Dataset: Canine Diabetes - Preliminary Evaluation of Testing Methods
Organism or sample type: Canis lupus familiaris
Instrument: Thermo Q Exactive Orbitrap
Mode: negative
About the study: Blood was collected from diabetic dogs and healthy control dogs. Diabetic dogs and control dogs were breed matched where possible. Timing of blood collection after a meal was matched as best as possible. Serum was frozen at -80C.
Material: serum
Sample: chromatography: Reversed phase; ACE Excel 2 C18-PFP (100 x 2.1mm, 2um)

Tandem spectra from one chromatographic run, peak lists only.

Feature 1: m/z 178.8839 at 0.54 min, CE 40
big peaks (>30%): 88.9878,90.9978,134.9884 | mid-size peaks (5-30%): 60.9925,96.9888,134.9683,150.9539 | small peaks (<5%): 94.9927,122.9590

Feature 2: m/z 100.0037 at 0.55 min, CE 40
big peaks (>30%): 72.9925 | mid-size peaks (5-30%): 100.0036

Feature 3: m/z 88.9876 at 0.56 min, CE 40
big peaks (>30%): 60.9925,88.9876

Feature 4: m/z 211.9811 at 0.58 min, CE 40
big peaks (>30%): 55.3089,70.4025,72.9927,77.3518,93.4202,107.2494

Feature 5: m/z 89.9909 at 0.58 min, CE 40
big peaks (>30%): 60.9924 | small peaks (<5%): 61.9958,89.9911

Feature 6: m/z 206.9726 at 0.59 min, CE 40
big peaks (>30%): 75.0026,118.9931,162.9829 | mid-size peaks (5-30%): 127.8704,206.9722 | small peaks (<5%): 94.9928,108.0386,125.8735,148.9670,162.8392

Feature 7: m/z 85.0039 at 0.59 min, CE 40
big peaks (>30%): 85.0039 | mid-size peaks (5-30%): 57.9928

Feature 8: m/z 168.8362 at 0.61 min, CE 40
big peaks (>30%): 168.8364 | small peaks (<5%): 61.0745,87.0896,93.9948

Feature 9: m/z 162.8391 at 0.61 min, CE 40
big peaks (>30%): 118.9928,162.8392 | mid-size peaks (5-30%): 92.0805,108.9373

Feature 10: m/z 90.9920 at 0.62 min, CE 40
big peaks (>30%): 62.9968,90.9921 | mid-size peaks (5-30%): 60.9926,61.9961,69.0953,72.9923

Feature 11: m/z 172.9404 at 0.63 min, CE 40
big peaks (>30%): 88.9879,110.9700 | mid-size peaks (5-30%): 62.9046,73.0077,118.9665,144.9464

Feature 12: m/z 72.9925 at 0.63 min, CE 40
big peaks (>30%): 72.9926 | small peaks (<5%): 58.7496

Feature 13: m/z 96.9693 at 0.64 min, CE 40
big peaks (>30%): 78.9586 | mid-size peaks (5-30%): 96.9695 | small peaks (<5%): 89.0030

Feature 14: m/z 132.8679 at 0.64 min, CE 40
big peaks (>30%): 86.0128,105.9188,126.4652,128.8482,130.7613

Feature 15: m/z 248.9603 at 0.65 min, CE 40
big peaks (>30%): 112.9856

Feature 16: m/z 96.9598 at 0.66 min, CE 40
big peaks (>30%): 96.9599 | small peaks (<5%): 78.9585,79.9570

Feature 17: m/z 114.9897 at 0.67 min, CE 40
big peaks (>30%): 55.8231,57.3633

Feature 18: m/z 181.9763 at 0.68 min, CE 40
big peaks (>30%): 112.9859 | mid-size peaks (5-30%): 68.9953,92.9937,113.9890,124.0083,136.9839 | small peaks (<5%): 62.8932,143.8588

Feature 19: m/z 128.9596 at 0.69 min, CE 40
big peaks (>30%): 52.2052,58.5581,62.2552,62.6273,68.4677,77.4465,106.9541

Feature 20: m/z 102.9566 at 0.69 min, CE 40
big peaks (>30%): 74.9614 | mid-size peaks (5-30%): 59.0132,70.9509,89.0015,102.9567 | small peaks (<5%): 60.0058,64.0563

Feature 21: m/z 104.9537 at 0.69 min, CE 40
big peaks (>30%): 76.9586,104.9539 | mid-size peaks (5-30%): 51.8315,56.2457,74.0242

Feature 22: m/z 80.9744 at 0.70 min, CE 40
big peaks (>30%): 59.1779,80.9746

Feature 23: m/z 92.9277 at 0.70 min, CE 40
big peaks (>30%): 92.9278 | small peaks (<5%): 54.0027

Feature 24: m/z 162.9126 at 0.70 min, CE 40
big peaks (>30%): 94.9248 | small peaks (<5%): 104.0353

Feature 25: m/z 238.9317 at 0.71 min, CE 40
big peaks (>30%): 102.9566 | mid-size peaks (5-30%): 94.9248,112.9856 | small peaks (<5%): 96.9220

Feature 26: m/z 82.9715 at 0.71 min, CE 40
big peaks (>30%): 55.0182 | mid-size peaks (5-30%): 66.9586

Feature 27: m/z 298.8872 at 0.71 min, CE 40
big peaks (>30%): 74.0242,94.9250,118.0511 | mid-size peaks (5-30%): 72.0085,92.9278,102.9565,104.9541,119.0544,124.0079 | small peaks (<5%): 59.0131,71.0134,75.0277,89.0242,96.9219

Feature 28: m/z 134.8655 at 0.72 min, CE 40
big peaks (>30%): 75.0082,134.8657 | small peaks (<5%): 59.0129,71.0137

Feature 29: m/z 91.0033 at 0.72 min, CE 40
big peaks (>30%): 72.9927 | mid-size peaks (5-30%): 62.7742

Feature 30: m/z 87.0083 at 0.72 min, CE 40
big peaks (>30%): 87.0084 | mid-size peaks (5-30%): 59.0132,72.9925 | small peaks (<5%): 55.9178,58.0051,67.9904

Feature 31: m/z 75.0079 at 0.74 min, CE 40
big peaks (>30%): 75.0082 | small peaks (<5%): 51.9804,53.0580,57.2458

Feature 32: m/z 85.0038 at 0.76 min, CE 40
big peaks (>30%): 85.0039 | mid-size peaks (5-30%): 57.0338,57.9927,68.9557 | small peaks (<5%): 55.0182,61.9415

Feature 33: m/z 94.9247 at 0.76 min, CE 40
big peaks (>30%): 94.9248 | mid-size peaks (5-30%): 79.9569 | small peaks (<5%): 92.0818

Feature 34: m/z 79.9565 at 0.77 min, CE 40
big peaks (>30%): 63.9618,79.9568

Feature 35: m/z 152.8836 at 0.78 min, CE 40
big peaks (>30%): 78.9586,92.9277,94.9250 | mid-size peaks (5-30%): 80.9650,96.9693 | small peaks (<5%): 74.0242,79.9568,94.9808,122.9763,150.9803

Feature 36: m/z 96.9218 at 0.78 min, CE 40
big peaks (>30%): 78.9585,79.9569,96.9219

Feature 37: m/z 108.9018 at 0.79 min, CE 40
big peaks (>30%): 108.9017 | mid-size peaks (5-30%): 53.6741

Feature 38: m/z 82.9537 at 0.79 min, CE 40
big peaks (>30%): 82.9537 | small peaks (<5%): 55.0182,66.9585

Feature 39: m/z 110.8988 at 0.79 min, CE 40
big peaks (>30%): 67.0295,80.9649 | mid-size peaks (5-30%): 55.0182,65.9980,77.9498,83.0139 | small peaks (<5%): 62.0382

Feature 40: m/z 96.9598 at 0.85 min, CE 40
big peaks (>30%): 96.9599 | mid-size peaks (5-30%): 78.9585 | small peaks (<5%): 79.9569
